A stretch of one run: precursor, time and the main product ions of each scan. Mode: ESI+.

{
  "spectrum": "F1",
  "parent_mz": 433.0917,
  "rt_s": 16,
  "data": [[90.054, 4], [177.013, 5], [203.049, 3], [267.043, 12], [365.104, 100], [366.108, 16], [367.109, 3]]
}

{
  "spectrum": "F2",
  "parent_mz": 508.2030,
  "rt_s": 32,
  "data": [[120.080, 97], [121.083, 9], [131.049, 5], [149.058, 6], [166.085, 100], [167.088, 12]]
}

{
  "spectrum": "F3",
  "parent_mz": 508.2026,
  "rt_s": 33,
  "data": [[120.080, 99], [121.083, 9], [131.048, 6], [149.058, 7], [166.085, 100], [167.088, 11]]
}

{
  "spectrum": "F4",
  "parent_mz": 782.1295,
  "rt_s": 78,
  "data": [[144.079, 100], [145.083, 13], [161.105, 24], [162.109, 3], [622.030, 26], [623.036, 5]]
}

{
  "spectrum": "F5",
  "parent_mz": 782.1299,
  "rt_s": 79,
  "data": [[144.079, 100], [145.082, 9], [161.107, 18], [622.032, 23], [623.036, 3]]
}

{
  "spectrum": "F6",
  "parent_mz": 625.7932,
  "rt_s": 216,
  "data": [[145.047, 4], [393.970, 3], [475.997, 3], [477.990, 4], [478.993, 3], [535.762, 22], [536.262, 16], [536.767, 5], [540.007, 11], [541.008, 9], [559.020, 4], [592.385, 8], [593.391, 3], [616.788, 38], [617.288, 30], [617.792, 11], [622.029, 48], [623.031, 100], [624.036, 16]]
}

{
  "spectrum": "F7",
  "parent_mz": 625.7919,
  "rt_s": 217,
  "data": [[282.070, 3], [475.992, 4], [477.993, 5], [478.989, 3], [535.762, 13], [536.262, 5], [540.007, 12], [541.009, 11], [558.018, 4], [559.017, 3], [592.383, 4], [616.787, 18], [617.290, 12], [617.793, 5], [622.030, 55], [623.032, 100], [624.035, 18]]
}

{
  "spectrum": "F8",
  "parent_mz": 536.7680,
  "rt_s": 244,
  "data": [[97.030, 6], [112.078, 6], [129.101, 13], [145.049, 7], [163.058, 6], [414.338, 29], [415.338, 8], [461.737, 7], [462.241, 5], [527.763, 100], [528.265, 85], [528.761, 26], [529.267, 7]]
}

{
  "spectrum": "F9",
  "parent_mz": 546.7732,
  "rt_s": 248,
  "data": [[84.080, 8], [129.101, 23], [136.072, 6], [146.058, 14], [159.089, 14], [161.130, 6], [183.148, 12], [185.091, 5], [188.070, 100], [189.082, 18], [205.096, 22], [217.086, 6], [240.128, 6], [255.210, 5], [318.182, 10], [325.663, 5], [384.188, 12], [446.229, 6], [457.205, 25], [457.704, 10], [485.234, 6], [512.257, 6], [529.262, 13], [535.761, 49], [536.261, 32], [536.767, 12], [537.267, 8]]
}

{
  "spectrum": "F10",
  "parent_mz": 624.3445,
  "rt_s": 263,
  "data": [[201.122, 5], [477.988, 5], [540.006, 11], [558.016, 4], [622.029, 100]]
}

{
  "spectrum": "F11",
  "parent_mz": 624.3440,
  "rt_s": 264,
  "data": [[475.993, 3], [477.989, 5], [540.006, 12], [558.016, 4], [622.028, 100]]
}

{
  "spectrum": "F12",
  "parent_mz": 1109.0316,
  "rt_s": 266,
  "data": [[86.096, 4], [183.148, 16], [184.106, 5], [205.095, 5], [211.142, 24], [212.101, 38], [213.104, 5], [309.154, 7], [316.148, 10], [318.180, 8], [394.245, 6], [413.202, 7], [415.233, 100], [416.235, 25], [422.239, 13], [527.245, 13], [546.274, 10], [624.297, 6], [737.383, 9], [738.386, 4], [845.410, 11], [845.912, 9], [846.413, 5], [848.914, 4], [849.414, 4], [942.448, 4], [950.958, 43], [951.460, 38], [951.963, 22], [952.463, 11], [952.964, 4], [1006.486, 5], [1006.986, 5], [1007.498, 6], [1008.000, 5], [1109.032, 84]]
}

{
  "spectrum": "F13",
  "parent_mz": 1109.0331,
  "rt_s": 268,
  "data": [[86.096, 4], [183.148, 18], [184.106, 7], [203.066, 4], [205.096, 7], [211.143, 30], [212.102, 45], [213.104, 5], [226.117, 6], [309.156, 6], [316.148, 12], [318.177, 9], [325.185, 4], [354.169, 7], [394.243, 6], [413.203, 8], [415.233, 100], [416.237, 25], [417.235, 4], [422.237, 11], [527.244, 9], [546.273, 10], [547.274, 5], [624.301, 7], [737.381, 9], [845.414, 12], [845.911, 9], [950.963, 34], [951.460, 39], [951.961, 21], [952.462, 11], [952.969, 4], [1007.007, 4], [1007.497, 4], [1007.994, 4], [1109.034, 56]]
}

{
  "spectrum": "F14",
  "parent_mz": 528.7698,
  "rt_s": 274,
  "data": [[86.098, 6], [120.079, 10], [126.126, 4], [129.100, 5], [145.045, 7], [161.135, 3], [166.085, 4], [199.067, 4], [216.097, 4], [226.080, 6], [244.090, 4], [253.164, 6], [255.208, 4], [305.166, 4], [355.159, 4], [366.248, 3], [416.351, 23], [417.358, 8], [435.278, 6], [457.200, 12], [457.706, 10], [469.259, 7], [519.764, 14], [520.264, 7], [520.769, 4], [525.743, 4], [528.770, 100]]
}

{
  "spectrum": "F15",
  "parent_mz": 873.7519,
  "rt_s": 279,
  "data": [[70.065, 20], [129.100, 8], [141.101, 7], [146.058, 8], [159.089, 23], [169.095, 12], [183.147, 77], [188.069, 100], [189.073, 15], [205.095, 64], [206.098, 11], [211.143, 56], [212.101, 31], [256.129, 8], [318.178, 27], [403.195, 9], [408.200, 9], [415.232, 100], [416.235, 34], [419.191, 7], [462.233, 9], [465.221, 15], [513.744, 12], [534.218, 21], [535.220, 8], [556.293, 9], [587.241, 10], [605.254, 37], [606.260, 12], [647.304, 12], [690.345, 22], [691.348, 9], [700.329, 9], [718.339, 63], [719.343, 24], [720.348, 7]]
}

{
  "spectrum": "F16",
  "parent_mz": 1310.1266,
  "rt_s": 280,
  "data": [[169.095, 3], [183.148, 5], [211.143, 12], [212.101, 3], [256.127, 4], [318.178, 4], [385.184, 3], [403.196, 3], [415.232, 46], [416.235, 10], [419.192, 3], [490.227, 4], [516.207, 4], [534.218, 9], [535.225, 3], [546.273, 7], [587.244, 4], [605.255, 20], [606.257, 8], [647.305, 5], [690.345, 12], [691.342, 5], [700.327, 6], [701.337, 3], [718.339, 38], [719.340, 13], [720.351, 3], [929.433, 6], [930.439, 3], [950.956, 3], [1102.512, 4], [1103.013, 6], [1139.569, 4], [1207.581, 3], [1208.581, 3], [1310.126, 100]]
}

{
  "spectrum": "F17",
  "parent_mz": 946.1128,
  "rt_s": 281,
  "data": [[120.079, 7], [136.074, 8], [146.060, 9], [159.089, 12], [167.079, 10], [171.073, 7], [183.147, 38], [188.069, 50], [189.072, 10], [205.095, 53], [211.142, 56], [212.101, 38], [217.081, 23], [226.118, 23], [243.143, 7], [288.117, 21], [309.154, 11], [318.180, 10], [319.185, 8], [354.178, 20], [415.232, 100], [416.233, 29], [422.236, 7], [482.231, 8], [534.221, 41], [535.222, 8], [546.262, 10], [601.264, 8], [619.306, 10], [629.294, 7], [647.303, 16], [706.299, 9], [821.325, 16], [934.415, 33], [935.419, 18], [936.413, 10]]
}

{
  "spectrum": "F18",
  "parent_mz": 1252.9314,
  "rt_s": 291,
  "data": [[86.095, 6], [183.148, 21], [188.068, 9], [205.096, 10], [211.143, 29], [212.103, 17], [226.116, 17], [263.132, 6], [296.195, 9], [318.181, 8], [340.165, 9], [354.175, 16], [391.235, 6], [409.243, 8], [415.233, 100], [416.235, 28], [422.239, 7], [453.243, 6], [534.217, 12], [546.271, 8], [583.321, 7], [638.344, 16], [639.350, 7], [845.411, 14], [845.916, 7], [846.413, 9], [950.958, 17], [951.464, 28], [951.961, 15], [952.461, 8], [1142.103, 10], [1142.617, 15], [1143.115, 13], [1143.632, 11], [1209.578, 10], [1210.585, 8]]
}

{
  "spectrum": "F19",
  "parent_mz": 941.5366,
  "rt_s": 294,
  "data": [[86.096, 9], [136.074, 63], [169.132, 22], [181.096, 43], [183.147, 15], [197.127, 18], [211.143, 22], [226.116, 20], [231.168, 17], [258.108, 15], [264.134, 11], [275.100, 20], [292.127, 100], [293.130, 17], [310.212, 11], [324.228, 12], [326.172, 9], [354.176, 23], [421.171, 71], [422.174, 15], [441.306, 30], [559.331, 9], [615.869, 13], [616.374, 10], [617.290, 14], [730.375, 21], [730.952, 19], [731.380, 11], [731.456, 14], [787.399, 12], [795.974, 9], [825.954, 16], [826.455, 18], [882.497, 12], [882.997, 11], [941.535, 96]]
}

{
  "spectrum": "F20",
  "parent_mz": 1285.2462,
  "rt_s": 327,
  "data": [[86.096, 35], [120.080, 40], [136.073, 48], [169.132, 46], [185.092, 37], [197.126, 33], [211.142, 37], [216.097, 33], [217.132, 100], [226.117, 70], [226.153, 55], [231.168, 92], [233.094, 73], [245.127, 75], [261.088, 49], [292.129, 33], [346.175, 30], [354.176, 72], [421.172, 31], [441.309, 57], [475.216, 31], [479.756, 34], [526.269, 44], [615.873, 46], [673.336, 35], [714.383, 50], [730.953, 99], [731.454, 85], [731.954, 35], [875.415, 32], [1094.672, 56], [1095.679, 46], [1151.697, 94], [1152.700, 67], [1218.588, 60], [1219.591, 42]]
}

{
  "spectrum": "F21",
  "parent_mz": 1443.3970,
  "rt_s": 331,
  "data": [[136.075, 19], [169.132, 22], [197.127, 23], [211.143, 22], [217.132, 36], [226.153, 48], [231.169, 45], [245.128, 26], [328.164, 23], [340.132, 19], [441.307, 57], [442.311, 19], [475.218, 20], [526.270, 21], [615.870, 25], [616.373, 17], [673.335, 26], [714.382, 36], [730.952, 100], [731.455, 73], [731.955, 30], [795.474, 19], [875.414, 47], [876.413, 25], [898.549, 17], [989.460, 20], [1094.672, 40], [1095.680, 28], [1151.695, 85], [1152.696, 60], [1153.700, 23], [1200.575, 44], [1201.585, 27], [1264.781, 25], [1283.401, 17], [1283.657, 22]]
}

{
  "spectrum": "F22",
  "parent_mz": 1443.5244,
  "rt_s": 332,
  "data": [[136.075, 23], [169.133, 23], [197.126, 23], [211.143, 21], [217.133, 49], [226.153, 60], [231.169, 39], [245.127, 29], [328.164, 24], [340.132, 23], [346.175, 21], [421.171, 21], [441.306, 69], [459.207, 20], [475.220, 21], [487.204, 22], [526.269, 25], [615.868, 32], [616.371, 22], [672.414, 22], [673.338, 25], [714.380, 36], [730.953, 99], [731.454, 79], [731.956, 37], [742.451, 20], [875.413, 50], [876.414, 33], [1094.675, 52], [1095.675, 31], [1151.695, 100], [1152.698, 52], [1153.704, 20], [1200.582, 46], [1201.579, 27], [1264.784, 24]]
}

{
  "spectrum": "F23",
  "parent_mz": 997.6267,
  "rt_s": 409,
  "data": [[104.106, 6], [184.071, 11], [502.328, 3], [520.339, 100], [521.343, 28], [522.344, 6]]
}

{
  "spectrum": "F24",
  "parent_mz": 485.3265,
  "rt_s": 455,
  "data": [[95.084, 5], [123.043, 23], [155.008, 5], [167.043, 5], [168.037, 4], [310.309, 18], [311.312, 4], [313.273, 6], [341.304, 100], [342.306, 27], [343.315, 6], [361.275, 9], [485.327, 14]]
}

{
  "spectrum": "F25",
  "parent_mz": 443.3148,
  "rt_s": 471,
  "data": [[95.083, 4], [111.042, 8], [123.043, 100], [124.047, 9], [136.074, 14], [137.056, 5], [165.051, 7], [182.078, 7], [201.160, 5], [283.264, 5], [340.322, 4], [443.320, 61]]
}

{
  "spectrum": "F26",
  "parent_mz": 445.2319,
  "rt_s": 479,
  "data": [[161.131, 4], [173.133, 5], [179.064, 11], [259.033, 8], [315.102, 6], [333.109, 8], [343.156, 5], [389.168, 15], [443.333, 100], [445.234, 32]]
}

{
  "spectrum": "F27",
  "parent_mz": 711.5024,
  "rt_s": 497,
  "data": [[365.266, 14], [366.272, 6], [367.244, 100], [368.248, 20], [369.251, 4]]
}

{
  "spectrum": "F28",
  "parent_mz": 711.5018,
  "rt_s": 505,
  "data": [[353.268, 4], [365.103, 3], [367.245, 100], [368.249, 24], [379.245, 9], [381.227, 16]]
}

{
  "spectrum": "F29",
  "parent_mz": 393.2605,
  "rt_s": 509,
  "data": [[109.103, 4], [135.116, 4], [145.084, 11], [283.225, 13], [284.234, 6], [336.182, 3], [393.260, 100]]
}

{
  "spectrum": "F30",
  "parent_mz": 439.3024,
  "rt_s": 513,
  "data": [[95.085, 3], [111.117, 3], [123.116, 2], [155.067, 20], [211.204, 5], [212.204, 2], [229.215, 7], [285.241, 68], [286.246, 12], [307.222, 3], [439.303, 100]]
}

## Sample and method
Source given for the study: food metagenome
Mass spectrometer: maXis
Extract: ethanol-water (19:1)
Food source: complex
Material: Bechamel Lasagna
Method: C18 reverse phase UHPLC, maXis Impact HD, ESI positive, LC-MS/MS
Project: GFOP - Food - Italy - Italy plate1
Keywords: food, Italy
Repository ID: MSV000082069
